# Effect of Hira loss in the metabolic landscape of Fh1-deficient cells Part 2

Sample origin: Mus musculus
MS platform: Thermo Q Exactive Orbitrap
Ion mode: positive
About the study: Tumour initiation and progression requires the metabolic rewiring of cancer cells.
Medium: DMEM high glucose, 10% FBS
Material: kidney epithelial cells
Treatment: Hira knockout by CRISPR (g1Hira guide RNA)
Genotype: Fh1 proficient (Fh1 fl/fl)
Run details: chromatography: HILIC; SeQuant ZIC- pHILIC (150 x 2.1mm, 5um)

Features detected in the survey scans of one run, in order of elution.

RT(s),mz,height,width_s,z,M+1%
223,186.076,3.3e5,16,-,-
223,275.103,2.6e5,24,-,-
223,120.117,2.5e5,10,-,-
223,212.109,1.8e5,33,-,-
223,209.069,1.7e5,21,-,-
223,389.258,1.3e5,6,-,-
223,172.075,1.3e5,14,-,-
223,130.159,1.2e5,24,-,-
224,79.021,8.1e5,33,-,-
224,137.080,2.1e5,9,-,-
224,550.709,2.0e5,13,2,39
224,354.035,1.3e5,9,-,-
225,339.621,4.8e5,21,2,27
225,656.252,4.7e5,25,1,28
225,281.140,4.7e5,9,-,-
225,212.105,4.0e5,10,-,-
225,446.219,2.2e5,6,-,-
225,298.167,2.0e5,9,-,-
225,445.666,1.4e5,33,-,-
225,154.086,1.4e5,15,-,-
225,185.129,1.3e5,25,-,-
225,201.087,1.2e5,10,-,-
225,556.363,1.2e5,14,-,-
225,401.195,1.1e5,20,-,-
225,265.139,1.1e5,14,-,-
225,251.054,1.0e5,11,-,-
225,380.173,9.3e4,19,-,-
226,88.076,4.6e5,6,-,-
226,369.152,1.0e5,18,-,-
226,610.183,9.6e4,27,-,-
226,280.144,9.4e4,5,-,-
228,102.128,1.0e6,5,-,-
228,137.081,2.9e5,8,-,-
228,215.023,1.5e5,23,-,-
228,167.106,1.1e5,9,-,-
229,216.066,2.6e5,18,-,-
229,427.154,1.6e5,13,-,-
229,405.201,1.5e5,19,-,-
229,392.287,1.1e5,39,-,-
229,170.081,1.0e5,19,-,-
